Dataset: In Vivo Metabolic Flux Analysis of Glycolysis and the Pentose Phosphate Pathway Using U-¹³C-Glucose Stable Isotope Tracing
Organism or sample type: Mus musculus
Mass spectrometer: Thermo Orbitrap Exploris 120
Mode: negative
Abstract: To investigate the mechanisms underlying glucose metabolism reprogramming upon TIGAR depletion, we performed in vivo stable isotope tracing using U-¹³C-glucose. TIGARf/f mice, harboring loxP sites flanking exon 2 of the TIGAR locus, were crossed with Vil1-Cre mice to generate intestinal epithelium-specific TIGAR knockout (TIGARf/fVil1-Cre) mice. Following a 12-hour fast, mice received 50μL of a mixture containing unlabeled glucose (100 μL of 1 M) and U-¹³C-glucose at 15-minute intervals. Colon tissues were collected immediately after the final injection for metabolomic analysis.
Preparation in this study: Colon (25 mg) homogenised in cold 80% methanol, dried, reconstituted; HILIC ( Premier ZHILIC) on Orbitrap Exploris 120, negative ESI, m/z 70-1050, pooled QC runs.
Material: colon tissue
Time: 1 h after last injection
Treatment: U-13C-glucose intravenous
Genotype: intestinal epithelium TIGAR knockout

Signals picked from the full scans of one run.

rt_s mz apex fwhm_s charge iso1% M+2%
3 196.9943 2.9e5 2 - - -
4 154.9474 7.0e5 2 - - -
4 119.9470 2.5e5 3 - - -
5 116.9286 1.8e6 1 - - -
5 168.9894 5.5e5 5 - - -
5 116.9286 1.9e6 1 - - -
5 119.9470 2.4e5 1 - - -
7 117.9287 2.2e5 2 - - -
8 141.0169 4.4e5 2 - - -
8 134.8947 2.6e5 5 - - -
8 116.9286 1.9e6 4 - - -
8 196.9943 2.9e5 5 - - -
8 154.9474 7.0e5 6 - - -
8 119.9470 2.5e5 5 - - -
9 194.9058 6.8e5 3 - - -
9 168.9894 5.0e5 2 - - -
11 116.9286 1.8e6 4 - - -
11 73.0295 4.3e5 3 - - -
11 117.9287 2.2e5 5 - - -
11 119.9470 2.2e5 1 - - -
12 168.9894 5.2e5 2 - - -
12 141.0170 4.7e5 5 - - -
12 73.0295 4.1e5 4 - - -
12 119.9470 2.3e5 1 - - -
13 168.9894 5.3e5 2 - - -
14 116.9286 1.8e6 2 - - -
14 119.9470 2.4e5 3 - - -
15 154.9474 7.0e5 8 - - -
15 172.9579 5.4e5 7 - - -
15 117.9287 2.2e5 1 - - -
16 116.9286 1.8e6 1 - - -
16 168.9894 5.3e5 3 - - -
17 119.9470 2.3e5 3 - - -
17 141.0169 4.6e5 5 - - -
18 85.0043 3.1e5 11 - - -
18 116.9286 1.7e6 1 - - -
19 141.0169 4.1e5 2 - - -
19 773.5877 4.8e5 1 1 57 17
19 675.5203 3.1e5 1 - - -
19 915.5986 2.9e5 2 1 70 -
19 701.5367 2.3e5 1 - - -
20 564.3443 1.5e6 2 1 31 7
20 661.4389 1.2e6 2 1 48 12
20 407.2955 9.0e5 2 1 31 -
20 585.3288 6.8e5 1 - - -
20 655.4215 5.2e5 2 1 56 -
20 580.3392 5.0e5 2 - - -
20 703.5519 4.2e5 2 1 59 -
20 508.2817 2.6e5 1 - - -
20 443.2475 1.6e6 2 1 17 -
20 194.9058 1.0e6 1 - - -
20 165.0408 6.4e5 2 - - -
20 224.0280 5.1e5 2 - - -
20 298.1296 4.3e5 2 - - -
20 534.2627 3.4e5 1 - - -
20 89.0244 3.3e5 2 - - -
20 947.5049 2.9e5 1 - - -
20 573.2080 2.6e5 1 - - -
20 605.3758 2.6e5 1 - - -
20 965.4270 2.1e6 1 - - -
20 429.1948 1.4e6 1 - - -
20 457.2263 1.2e6 1 - - -
20 461.2909 1.1e6 1 - - -
20 413.2908 6.4e5 1 - - -
20 840.5543 6.3e5 1 - - -
20 91.0220 6.0e5 2 - - -
20 409.3112 4.0e5 1 - - -
20 299.0264 3.8e5 2 - - -
20 470.2583 3.4e5 1 - - -
20 225.0077 2.4e5 1 - - -
20 373.0451 2.1e5 1 - - -
20 219.1753 2.1e5 1 - - -
20 434.2660 2.0e6 2 1 24 -
20 794.5059 1.8e6 2 - - -
20 96.1676 1.7e6 2 - - -
20 792.4901 1.2e6 2 - - -
20 839.4865 1.1e6 2 1 37 -
20 415.3064 1.0e6 1 - - -
20 96.2791 8.2e5 2 - - -
20 723.5935 7.0e5 2 1 41 -
20 421.2265 6.9e5 1 - - -
20 297.0471 6.3e5 2 - - -
20 277.1660 5.3e5 1 - - -
20 93.5009 4.7e5 2 - - -
20 90.8341 4.6e5 1 - - -
20 96.3915 3.5e5 1 - - -
20 739.5885 3.4e5 1 - - -
20 413.2462 3.4e5 1 - - -
20 95.6156 2.8e5 1 - - -
20 120.0316 2.4e5 2 - - -
20 90.9456 2.4e5 1 - - -
21 815.4870 1.8e6 2 1 53 -
21 301.1661 1.2e6 1 - - -
21 363.3268 8.4e5 2 - - -
21 481.2990 6.1e5 2 - - -
21 361.3111 1.6e6 2 1 29 -
21 791.4869 1.4e6 3 - - -
21 365.3424 1.1e6 2 - - -
21 852.6107 7.9e5 1 - - -
21 339.3267 6.8e5 1 - - -
21 236.1054 4.2e5 2 - - -
21 680.5009 1.8e6 2 1 41 -
21 250.1448 1.7e6 2 - - -
21 824.5816 1.6e6 4 - - -
21 311.2955 1.1e6 2 - - -
21 233.1547 1.1e6 2 - - -
21 239.0597 8.0e5 4 - - -
21 706.5166 7.2e5 1 - - -
21 767.4866 6.0e5 2 - - -
21 864.5753 2.0e6 4 1 74 -
21 838.5597 2.0e6 3 1 56 -
21 325.1844 1.9e6 4 - - -
21 656.5007 1.7e6 2 1 55 -
21 319.2644 1.6e6 3 - - -
21 822.5370 9.7e5 2 - - -
21 826.5958 9.6e5 4 - - -
21 702.4853 8.6e5 2 - - -
22 771.5173 1.6e6 2 - - -
22 229.1961 1.4e6 4 - - -
22 472.3467 8.6e5 2 - - -
22 355.3217 8.4e5 2 - - -
22 353.3061 8.3e5 1 - - -
22 892.6066 7.7e5 3 - - -
22 293.2486 1.9e6 3 - - -
22 745.5022 1.7e6 3 - - -
22 773.5321 1.7e6 2 1 38 -
22 265.1480 1.2e6 5 - - -
22 678.4846 9.0e5 3 - - -
22 390.2683 2.1e6 3 - - -
22 311.1688 1.8e6 2 - - -
22 772.5267 1.7e6 3 - - -
22 762.5287 1.5e6 4 - - -
22 155.0270 1.1e6 2 - - -
22 750.5442 9.9e5 2 - - -
22 296.2675 9.0e5 3 - - -
22 70.3120 7.1e5 4 - - -
23 191.1805 1.8e6 2 - - -
23 762.5076 1.5e6 3 - - -
23 291.2329 1.3e6 4 - - -
23 501.3100 1.2e6 2 - - -
23 70.3125 1.1e6 3 - - -
23 766.5385 9.9e5 4 - - -
23 267.1139 9.3e5 2 - - -
23 76.3125 8.7e5 3 - - -
23 75.8085 7.2e5 2 - - -
23 764.5229 1.3e6 4 - - -
23 844.6041 1.2e6 4 1 64 -
23 434.2370 1.2e6 3 - - -
23 519.3200 1.1e6 2 - - -
23 738.5077 1.0e6 2 - - -
23 359.2374 9.5e5 4 - - -
23 269.2487 2.1e6 4 - - -
23 812.5445 1.4e6 3 - - -
23 720.4962 1.3e6 2 - - -
23 387.2516 1.1e6 5 - - -
23 606.9259 1.0e6 4 - - -
23 308.2586 9.5e5 3 - - -
23 330.2427 7.8e5 4 - - -
23 81.8086 6.9e5 4 - - -
23 451.2829 1.9e6 2 - - -
23 410.2372 1.7e6 2 - - -
23 788.5447 1.6e6 11 1 72 -
23 517.3046 1.3e6 3 - - -
23 272.2312 1.1e6 4 - - -
23 265.2173 1.1e6 2 - - -
23 260.2465 1.0e6 4 - - -
23 379.2254 9.6e5 4 - - -
23 763.5322 6.2e5 4 - - -
23 776.5446 5.4e5 4 - - -
24 239.2017 1.5e6 2 - - -
24 112.0517 1.3e6 5 - - -
24 168.9894 1.1e6 7 - - -
24 322.2470 7.1e5 3 - - -
24 299.0265 6.8e5 1 - - -
24 275.2017 7.4e5 2 - - -
24 249.1860 1.9e6 2 1 24 -
24 438.3071 1.0e6 2 - - -
24 386.2371 8.0e5 2 - - -
24 559.4722 6.3e5 2 - - -
24 363.2518 1.5e6 4 - - -
24 423.2516 1.3e6 3 - - -
24 343.2279 8.1e5 2 - - -
24 491.2888 7.6e5 1 - - -
24 298.2468 7.5e5 3 - - -
24 116.9285 7.4e5 2 - - -
24 347.2593 7.3e5 2 - - -
24 557.4569 6.0e5 4 - - -
24 300.2624 6.0e5 3 - - -
24 788.5231 5.8e5 2 - - -
24 345.2436 5.0e5 2 - - -
25 385.2360 6.9e5 2 - - -
25 360.2988 5.6e5 2 - - -
25 509.1977 5.4e5 3 - - -
25 85.0043 4.2e5 2 - - -
25 73.0295 7.0e5 24 - - -
25 296.2311 7.0e5 3 - - -
25 144.0455 5.8e5 1 - - -
26 508.3046 7.2e5 4 - - -
26 213.1860 7.0e5 2 - - -
26 239.1288 4.6e5 2 - - -
26 761.5814 1.7e6 4 - - -
26 630.3412 1.3e6 3 1 46 -
26 453.3009 1.3e6 3 1 33 -
26 293.2122 1.0e6 2 - - -
26 759.5655 6.1e5 3 - - -
26 825.5842 3.7e5 2 - - -
26 317.2122 3.4e5 2 - - -
26 818.5062 2.4e5 4 - - -
26 121.0295 1.5e6 1 - - -
26 269.1313 1.5e6 2 - - -
26 270.1346 6.1e5 3 - - -
26 608.3571 5.6e5 3 - - -
26 554.2892 3.9e5 3 - - -
26 850.5967 3.4e5 2 - - -
26 403.2255 3.1e5 2 - - -
26 311.2954 3.0e5 2 - - -
26 211.1703 2.2e5 1 - - -
26 281.2404 2.0e6 1 - - -
26 249.1530 1.5e6 2 - - -
26 138.0197 1.0e6 1 - - -
26 281.2588 9.5e5 2 - - -
26 813.5482 5.7e5 5 - - -
26 800.5812 3.6e5 5 - - -
26 802.5604 3.5e5 2 - - -
26 802.5967 3.5e5 2 1 77 -
26 254.1397 3.4e5 3 - - -
26 509.3076 2.5e5 4 - - -
27 197.1547 1.2e6 2 - - -
27 185.1547 8.7e5 2 - - -
27 277.1444 5.6e5 2 - - -
27 556.3046 5.0e5 4 - - -
27 530.2892 5.0e5 4 - - -
27 638.4401 4.0e5 3 - - -
27 281.2124 3.7e5 3 - - -
27 582.3405 3.3e5 4 - - -
27 851.5997 3.2e5 2 - - -
27 255.1966 3.2e5 2 - - -
27 665.4593 2.3e5 4 - - -
27 506.2888 2.1e6 5 - - -
27 552.2732 1.7e6 5 1 46 -
27 811.5324 9.5e5 5 - - -
27 243.1966 8.8e5 3 - - -
27 267.1966 7.7e5 3 - - -
27 384.9715 6.2e5 7 - - -
27 804.6124 4.4e5 3 - - -
27 828.6117 3.9e5 2 - - -
27 826.5595 2.7e5 3 - - -
27 248.1326 2.1e6 2 1 16 -
27 375.2904 6.3e5 4 - - -
27 187.0876 5.0e5 1 - - -
27 214.0986 4.1e5 2 - - -
27 559.3041 3.9e5 4 - - -
27 558.3334 3.6e5 3 - - -
27 433.3324 3.3e5 3 - - -
27 239.0597 2.7e5 5 - - -
27 606.3413 2.7e5 1 - - -
27 650.4401 2.4e5 3 - - -
27 481.2764 2.3e5 6 - - -
27 210.1580 2.1e5 3 - - -
27 636.4246 9.7e5 4 1 37 -
27 836.5409 8.0e5 6 - - -
27 881.5180 5.7e5 3 1 64 -
27 275.1436 5.5e5 2 - - -
27 183.0047 3.9e5 1 - - -
27 235.1373 3.5e5 2 - - -
28 134.8947 1.5e6 5 - - -
28 664.4560 4.8e5 4 - - -
28 526.2574 4.1e5 5 - - -
28 249.1495 3.4e5 4 - - -
28 485.3273 3.1e5 4 - - -
28 805.6156 2.4e5 2 - - -
28 635.4124 2.1e5 2 - - -
28 241.1809 2.0e6 2 1 18 -
28 585.3518 5.8e5 5 - - -
28 610.4099 5.4e5 4 1 39 -
28 311.2228 4.4e5 4 - - -
28 630.3775 4.1e5 4 - - -
28 514.2631 3.0e5 4 - - -
28 909.5491 2.6e5 5 - - -
28 376.2938 2.4e5 3 - - -
28 313.2385 8.0e5 4 - - -
28 626.3464 6.8e5 5 1 52 -
28 199.0071 5.4e5 1 - - -
28 315.2541 4.7e5 5 - - -
28 863.5633 3.0e5 2 - - -
28 852.6111 2.6e5 2 - - -
28 510.3470 2.6e5 5 - - -
28 135.8948 2.3e5 5 - - -
28 774.5652 2.2e5 5 - - -
28 472.2188 2.2e5 2 - - -
28 183.1390 2.1e5 4 - - -
28 171.1390 1.9e6 2 1 13 -
28 606.3778 1.8e6 7 1 30 -
28 859.5341 1.6e6 5 1 49 -
28 835.5331 1.6e6 7 - - -
28 604.3625 1.4e6 6 1 27 -
28 883.5338 1.4e6 5 1 59 -
28 230.9969 1.1e6 1 - - -
28 135.0452 7.9e5 1 - - -
28 596.3932 7.3e5 4 - - -
28 480.2734 6.4e5 3 - - -
28 93.0094 5.8e5 1 - - -
28 532.2763 5.2e5 5 - - -
28 260.1438 5.0e5 1 - - -
28 201.0241 4.9e5 5 - - -
28 564.3669 4.1e5 6 - - -
28 437.2673 4.0e5 5 - - -
28 837.5467 4.0e5 4 - - -
28 504.2734 3.9e5 3 - - -
28 225.0076 3.8e5 2 - - -
28 584.3579 3.3e5 3 - - -
28 518.3617 2.3e5 6 - - -
28 279.2279 2.2e5 2 - - -
29 810.5291 1.9e6 5 - - -
29 236.1054 1.9e6 2 1 12 -
29 786.5290 1.2e6 5 1 42 -
29 533.2887 1.1e6 5 1 41 -
29 221.1547 1.1e6 3 1 18 -
29 833.5182 8.2e5 5 - - -
29 309.1705 7.1e5 3 - - -
29 807.5024 5.4e5 5 - - -
29 507.2919 5.2e5 6 - - -
29 760.5133 4.8e5 4 1 39 -
29 151.0401 4.6e5 1 - - -
29 634.4088 4.0e5 5 - - -
29 594.3774 3.7e5 6 1 55 -
29 227.1652 3.3e5 2 - - -
29 535.3042 3.0e5 5 - - -
29 234.1169 2.9e5 2 - - -
29 265.1809 2.9e5 4 - - -
29 583.3365 2.7e5 4 - - -
29 566.3660 8.0e5 5 - - -
29 567.3861 5.0e5 4 - - -
29 368.1051 5.0e5 2 - - -
29 457.3325 3.9e5 5 - - -
29 784.5136 3.7e5 2 1 42 -
29 827.5995 3.5e5 5 - - -
29 469.2960 2.4e5 4 - - -
29 822.5654 2.2e5 2 - - -
29 300.1023 7.8e5 2 - - -
29 531.3051 2.2e5 6 - - -
30 509.3442 1.4e6 5 - - -
30 414.2132 7.3e5 4 - - -
30 395.1242 5.6e5 2 - - -
30 298.1296 4.9e5 26 - - -
30 776.5810 4.6e5 5 - - -
30 488.3146 4.2e5 2 - - -
30 291.1384 3.9e5 1 - - -
30 831.5022 2.8e5 7 - - -
30 551.3467 2.7e5 2 - - -
30 237.1496 2.6e5 2 - - -
30 855.5027 2.2e5 6 - - -
30 255.0524 2.2e5 1 - - -
30 157.1233 2.0e6 1 - - -
30 531.2728 1.7e6 5 - - -
30 557.2895 8.3e5 6 - - -
30 534.3564 7.8e5 5 - - -
30 501.3002 2.7e5 4 - - -
30 138.5875 2.4e5 2 - - -
30 72.9931 2.3e5 2 - - -
30 333.2072 1.4e6 2 - - -
30 563.3467 1.4e6 5 1 33 -
30 269.1395 7.6e5 4 1 19 -
30 247.1121 3.4e5 1 - - -
30 169.1234 3.4e5 1 - - -
30 597.3966 2.4e5 4 - - -
30 559.3620 2.3e5 2 - - -
30 220.1013 1.6e6 2 - - -
30 215.1653 1.1e6 2 1 17 -
30 478.2578 6.6e5 5 1 27 -
30 808.5093 3.7e5 5 - - -
30 567.3498 3.0e5 3 - - -
31 490.3304 7.2e5 5 - - -
31 492.3096 6.3e5 4 - - -
31 530.3018 5.9e5 22 - - -
31 561.3309 5.6e5 4 - - -
31 556.3263 5.1e5 6 - - -
31 158.1268 4.3e5 2 - - -
31 505.2571 3.3e5 4 - - -
31 435.2518 3.1e5 5 - - -
31 535.3599 3.0e5 4 - - -
31 474.3306 2.5e5 4 - - -
31 476.3145 2.1e5 5 - - -
31 507.2729 2.1e6 4 1 25 -
31 566.3828 1.6e6 4 - - -
31 297.1345 5.8e5 1 - - -
31 473.3273 4.5e5 5 - - -
31 636.3492 4.4e5 4 - - -
31 492.3460 4.3e5 5 - - -
31 558.2921 3.9e5 2 - - -
31 138.5874 3.1e5 1 - - -
31 501.3219 2.9e5 4 - - -
31 213.1496 2.0e6 2 1 17 -
31 486.2830 1.9e6 3 1 27 9
31 497.2884 9.7e5 4 - - -
31 532.3412 9.5e5 4 1 35 -
31 535.3155 7.5e5 2 - - -
31 494.3253 6.9e5 4 - - -
31 199.1704 5.8e5 2 - - -
31 530.3256 3.7e5 2 - - -
